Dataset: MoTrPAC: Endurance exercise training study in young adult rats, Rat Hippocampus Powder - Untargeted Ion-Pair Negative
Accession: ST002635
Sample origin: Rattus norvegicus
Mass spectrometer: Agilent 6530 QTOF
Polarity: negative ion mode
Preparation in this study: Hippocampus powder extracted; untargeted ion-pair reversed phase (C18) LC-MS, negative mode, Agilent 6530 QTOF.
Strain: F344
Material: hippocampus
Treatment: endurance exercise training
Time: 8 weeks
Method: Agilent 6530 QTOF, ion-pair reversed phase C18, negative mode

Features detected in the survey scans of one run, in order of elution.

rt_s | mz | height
15 | 478.981 | 1.3e3
17 | 59.015 | 3.4e3
18 | 310.202 | 2.2e3
18 | 392.964 | 1.6e3
19 | 574.947 | 1.6e3
19 | 610.908 | 1.5e3
21 | 632.885 | 1.3e3
24 | 618.928 | 1.1e3
25 | 634.932 | 1.5e3
25 | 652.917 | 1.3e3
27 | 552.882 | 1.2e3
32 | 546.983 | 1.3e3
34 | 558.964 | 1.3e3
34 | 640.945 | 1.2e3
34 | 340.995 | 1.1e3
37 | 552.889 | 1.3e3
38 | 656.953 | 1.4e3
38 | 552.883 | 1.3e3
38 | 734.912 | 1.2e3
39 | 638.969 | 1.4e3
39 | 628.873 | 1.2e3
40 | 550.890 | 1.7e3
40 | 398.978 | 1.2e3
42 | 658.938 | 1.6e3
43 | 574.955 | 2.0e3
43 | 456.992 | 1.7e3
43 | 392.964 | 1.4e3
43 | 700.921 | 1.1e3
44 | 534.921 | 1.7e3
45 | 554.880 | 1.2e3
46 | 616.927 | 1.6e3
47 | 510.935 | 1.5e3
47 | 522.971 | 1.4e3
47 | 558.956 | 1.2e3
49 | 416.979 | 1.7e3
49 | 600.953 | 1.4e3
49 | 604.974 | 1.2e3
54 | 698.939 | 1.3e3
57 | 116.929 | 2.6e3
57 | 634.886 | 1.1e3
61 | 738.955 | 3.3e3
61 | 1192.918 | 2.8e3
61 | 684.991 | 2.4e3
61 | 656.947 | 2.3e3
61 | 754.929 | 2.2e3
61 | 1126.955 | 2.2e3
61 | 569.027 | 1.9e3
62 | 716.939 | 5.2e3
62 | 880.953 | 4.8e3
64 | 1152.931 | 2.9e3
65 | 397.006 | 5.0e3
65 | 872.948 | 4.9e3
65 | 592.974 | 4.4e3
65 | 299.023 | 4.3e3
65 | 690.957 | 3.2e3
65 | 1151.926 | 2.5e3
66 | 1132.944 | 5.0e3
66 | 968.935 | 4.1e3
66 | 486.039 | 3.0e3
66 | 1193.927 | 2.8e3
66 | 1051.947 | 2.0e3
67 | 1178.910 | 5.2e3
67 | 1064.946 | 5.1e3
67 | 846.021 | 5.0e3
67 | 1131.420 | 4.9e3
67 | 1172.421 | 4.9e3
67 | 1074.434 | 4.5e3
67 | 1097.956 | 4.4e3
67 | 983.941 | 4.1e3
67 | 1163.434 | 3.9e3
67 | 1155.444 | 3.6e3
67 | 159.001 | 3.6e3
67 | 602.993 | 3.5e3
67 | 536.959 | 3.5e3
67 | 1179.408 | 3.4e3
67 | 1171.422 | 3.4e3
67 | 1130.419 | 3.3e3
67 | 1073.434 | 3.3e3
67 | 1107.446 | 3.2e3
67 | 1032.431 | 3.1e3
67 | 1024.444 | 3.1e3
67 | 1041.421 | 3.1e3
67 | 998.922 | 3.0e3
67 | 1047.911 | 3.0e3
67 | 717.027 | 2.9e3
67 | 942.926 | 2.8e3
67 | 1124.857 | 2.8e3
67 | 1017.455 | 2.7e3
67 | 1048.963 | 2.6e3
67 | 748.037 | 2.5e3
67 | 846.885 | 2.5e3
67 | 984.442 | 2.4e3
67 | 437.979 | 2.2e3
68 | 1048.901 | 5.1e3
68 | 1097.896 | 5.0e3
68 | 1015.955 | 4.9e3
68 | 1129.913 | 4.9e3
68 | 942.867 | 4.8e3
68 | 354.967 | 4.5e3
68 | 1146.887 | 4.5e3
68 | 1122.428 | 4.3e3
68 | 1039.918 | 4.1e3
68 | 1082.427 | 4.0e3
68 | 1114.439 | 4.0e3
68 | 1196.437 | 3.8e3
68 | 941.936 | 3.7e3
68 | 982.941 | 3.6e3
68 | 650.914 | 3.5e3
68 | 1089.413 | 3.4e3
68 | 967.963 | 3.2e3
68 | 934.940 | 3.1e3
68 | 799.034 | 2.9e3
68 | 966.960 | 2.9e3
68 | 1140.447 | 2.6e3
68 | 227.115 | 2.3e3
68 | 933.944 | 1.9e3
69 | 701.055 | 2.4e3
69 | 897.018 | 2.3e3
69 | 1125.968 | 2.2e3
74 | 361.139 | 4.9e3
74 | 544.081 | 3.9e3
74 | 316.117 | 3.7e3
74 | 278.982 | 3.5e3
74 | 669.092 | 3.2e3
74 | 127.051 | 2.6e3
75 | 410.128 | 5.2e3
75 | 286.977 | 3.8e3
75 | 848.192 | 3.1e3
75 | 794.110 | 2.9e3
75 | 640.214 | 1.8e3
75 | 375.153 | 1.1e3
76 | 459.140 | 3.2e3
76 | 508.127 | 2.9e3
76 | 537.007 | 2.1e3
77 | 364.091 | 3.3e3
77 | 464.078 | 1.7e3
78 | 726.217 | 4.6e3
78 | 470.133 | 3.0e3
78 | 831.257 | 1.3e3
79 | 601.202 | 4.6e3
79 | 466.124 | 3.6e3
79 | 738.326 | 1.5e3
80 | 519.221 | 2.3e3
80 | 407.201 | 2.2e3
80 | 669.204 | 1.5e3
80 | 628.176 | 1.3e3
80 | 385.147 | 1.3e3
80 | 664.211 | 1.3e3
81 | 1073.393 | 3.0e3
81 | 1079.451 | 2.8e3
81 | 1057.419 | 1.5e3
81 | 539.198 | 1.5e3
81 | 472.177 | 1.5e3
81 | 1085.504 | 1.5e3
81 | 675.258 | 1.1e3
82 | 464.247 | 5.3e3
82 | 452.138 | 4.5e3
82 | 1045.010 | 2.9e3
82 | 796.285 | 2.7e3
82 | 430.151 | 2.3e3
82 | 169.062 | 2.3e3
82 | 277.059 | 2.1e3
82 | 692.291 | 1.9e3
82 | 670.267 | 1.7e3
82 | 561.225 | 1.3e3
83 | 283.114 | 2.7e3
83 | 196.028 | 1.3e3
84 | 768.282 | 5.3e3
84 | 716.287 | 5.1e3
84 | 307.073 | 4.7e3
84 | 265.026 | 2.6e3
84 | 173.093 | 1.7e3
84 | 397.116 | 1.4e3
85 | 242.080 | 3.6e3
85 | 1050.321 | 3.3e3
85 | 961.297 | 2.9e3
85 | 820.279 | 2.8e3
85 | 617.146 | 2.6e3
85 | 553.121 | 2.6e3
85 | 889.232 | 2.0e3
85 | 425.146 | 1.8e3
85 | 1092.366 | 1.8e3
85 | 566.163 | 1.5e3
85 | 168.044 | 1.3e3
85 | 608.211 | 1.2e3
86 | 1060.269 | 5.2e3
86 | 506.143 | 3.9e3
86 | 971.247 | 3.8e3
86 | 830.228 | 3.3e3
86 | 422.050 | 3.2e3
86 | 899.185 | 3.1e3
86 | 835.158 | 2.9e3
86 | 1102.316 | 2.7e3
86 | 694.139 | 2.6e3
86 | 1159.242 | 2.4e3
86 | 758.167 | 2.3e3
86 | 689.210 | 2.3e3
86 | 774.138 | 2.1e3
86 | 177.034 | 2.0e3
86 | 998.159 | 1.7e3
86 | 59.015 | 1.5e3
86 | 749.229 | 1.4e3
86 | 1030.249 | 1.3e3
86 | 976.178 | 1.3e3
86 | 716.121 | 1.3e3
86 | 800.212 | 1.3e3
87 | 1040.204 | 3.0e3
87 | 383.097 | 2.2e3
87 | 1082.249 | 2.1e3
87 | 1181.224 | 2.1e3
87 | 116.073 | 2.0e3
87 | 1056.174 | 1.9e3
87 | 915.155 | 1.7e3
87 | 1062.186 | 1.5e3
87 | 1139.178 | 1.4e3
87 | 1078.158 | 1.4e3
87 | 1150.218 | 1.3e3
87 | 857.138 | 1.3e3
87 | 873.109 | 1.2e3
87 | 937.140 | 1.1e3
87 | 1014.129 | 1.1e3
87 | 1197.200 | 1.1e3
87 | 921.167 | 1.1e3
88 | 951.182 | 4.2e3
88 | 746.135 | 4.1e3
88 | 486.079 | 2.9e3
88 | 967.154 | 2.5e3
88 | 1170.192 | 1.7e3
88 | 685.117 | 1.3e3
88 | 1098.222 | 1.2e3
88 | 618.989 | 1.1e3
89 | 627.098 | 4.7e3
89 | 925.107 | 3.8e3
89 | 643.070 | 3.1e3
89 | 947.088 | 2.9e3
89 | 1108.172 | 2.5e3
89 | 826.134 | 2.5e3
89 | 982.997 | 2.4e3
89 | 1134.248 | 1.7e3
89 | 173.009 | 1.7e3
89 | 1130.153 | 1.6e3
89 | 973.166 | 1.6e3
89 | 648.166 | 1.5e3
89 | 562.070 | 1.5e3
89 | 1126.139 | 1.3e3
89 | 955.974 | 1.3e3
89 | 963.060 | 1.2e3
90 | 784.089 | 4.4e3
90 | 78.960 | 4.3e3
90 | 1072.135 | 2.4e3
90 | 790.099 | 2.1e3
90 | 1114.183 | 1.7e3
90 | 993.229 | 1.3e3
90 | 1152.133 | 1.3e3
90 | 943.074 | 1.2e3
90 | 502.052 | 1.2e3
91 | 1092.201 | 4.3e3
91 | 810.164 | 2.8e3
91 | 1112.267 | 2.5e3
91 | 888.156 | 2.3e3
91 | 669.145 | 2.0e3
91 | 989.137 | 1.5e3
91 | 982.025 | 1.3e3
91 | 852.212 | 1.3e3
91 | 822.042 | 1.1e3
91 | 932.120 | 1.1e3
91 | 848.114 | 1.1e3
92 | 1088.106 | 2.7e3
92 | 174.041 | 2.3e3
92 | 314.028 | 2.1e3
92 | 987.124 | 1.3e3
92 | 661.037 | 1.3e3
93 | 1050.155 | 5.0e3
93 | 1169.191 | 4.6e3
93 | 1150.120 | 1.3e3
93 | 1062.029 | 1.2e3
93 | 985.126 | 1.2e3
94 | 1191.173 | 4.5e3
94 | 601.021 | 3.7e3
94 | 867.089 | 3.7e3
94 | 1066.126 | 3.1e3
94 | 563.070 | 2.3e3
94 | 931.118 | 2.3e3
94 | 806.071 | 2.0e3
94 | 318.987 | 1.9e3
94 | 466.011 | 1.8e3
94 | 1106.076 | 1.6e3
94 | 1084.091 | 1.6e3
94 | 802.057 | 1.4e3
94 | 926.110 | 1.2e3
95 | 726.070 | 3.7e3
95 | 965.058 | 1.4e3
95 | 1150.130 | 1.2e3
95 | 1144.030 | 1.1e3
95 | 1084.010 | 1.1e3
96 | 704.088 | 5.0e3
96 | 460.004 | 3.7e3
96 | 883.060 | 3.6e3
96 | 986.126 | 3.4e3
96 | 742.041 | 3.0e3
96 | 1024.078 | 2.4e3
96 | 1046.060 | 2.2e3
97 | 764.023 | 2.8e3
97 | 1127.143 | 2.4e3
97 | 1165.096 | 2.3e3
97 | 889.072 | 2.2e3
97 | 1171.108 | 1.9e3
97 | 901.027 | 1.3e3
97 | 1104.074 | 1.1e3
98 | 1149.127 | 3.6e3
98 | 1008.108 | 3.6e3
98 | 585.051 | 3.4e3
98 | 748.053 | 2.6e3
98 | 1187.080 | 2.3e3
98 | 1030.090 | 2.0e3
98 | 1052.074 | 1.4e3
99 | 905.042 | 2.8e3
99 | 466.014 | 2.5e3
99 | 1110.088 | 1.6e3
99 | 649.081 | 1.5e3
99 | 477.969 | 1.2e3
99 | 911.053 | 1.2e3
99 | 1161.997 | 1.2e3
100 | 239.938 | 3.7e3
100 | 607.033 | 2.7e3
100 | 786.006 | 1.9e3
100 | 481.987 | 1.9e3
100 | 927.023 | 1.9e3
100 | 969.072 | 1.7e3
100 | 770.033 | 1.5e3
100 | 542.002 | 1.4e3
100 | 942.994 | 1.4e3
100 | 400.984 | 1.2e3
100 | 1094.122 | 1.2e3
100 | 953.099 | 1.2e3
100 | 779.993 | 1.2e3
101 | 383.098 | 3.7e3
101 | 1068.042 | 1.6e3
101 | 1105.991 | 1.2e3
102 | 623.005 | 1.9e3
102 | 801.976 | 1.5e3
102 | 949.004 | 1.3e3
102 | 644.989 | 1.3e3
102 | 629.016 | 1.2e3
104 | 243.063 | 2.5e3
105 | 111.021 | 3.2e3
105 | 469.033 | 1.3e3
106 | 982.985 | 1.3e3
107 | 114.934 | 1.2e3
108 | 124.008 | 2.7e3
108 | 233.022 | 1.6e3
108 | 659.041 | 1.2e3
108 | 476.059 | 1.1e3
108 | 194.906 | 1.1e3
108 | 394.054 | 1.1e3
109 | 148.044 | 3.8e3
109 | 319.077 | 3.8e3
109 | 230.047 | 3.7e3
109 | 375.135 | 2.1e3
109 | 570.012 | 1.7e3
109 | 306.034 | 1.3e3
109 | 415.031 | 1.2e3
109 | 573.022 | 1.1e3
110 | 564.000 | 1.5e3
110 | 488.013 | 1.5e3
110 | 559.068 | 1.5e3
110 | 395.062 | 1.3e3
110 | 571.021 | 1.3e3
110 | 552.041 | 1.1e3
110 | 483.991 | 1.1e3
111 | 388.037 | 2.1e3
111 | 470.039 | 1.7e3
111 | 477.066 | 1.6e3
111 | 568.017 | 1.3e3
113 | 61.990 | 1.7e3
113 | 663.968 | 1.2e3
114 | 141.017 | 4.4e3
114 | 574.948 | 1.6e3
114 | 565.993 | 1.5e3
114 | 398.981 | 1.4e3
114 | 496.958 | 1.3e3
114 | 646.005 | 1.1e3
115 | 480.986 | 2.1e3
115 | 143.992 | 1.5e3
115 | 474.970 | 1.5e3
116 | 558.968 | 1.8e3
116 | 638.974 | 1.6e3
118 | 545.016 | 1.3e3
119 | 456.996 | 1.9e3
119 | 720.970 | 1.2e3
120 | 414.978 | 2.2e3
121 | 561.003 | 1.4e3
121 | 408.960 | 1.1e3
122 | 533.040 | 2.2e3
122 | 321.019 | 1.9e3
122 | 220.010 | 1.8e3
122 | 375.052 | 1.4e3
122 | 609.048 | 1.4e3
122 | 492.956 | 1.3e3
122 | 494.990 | 1.2e3
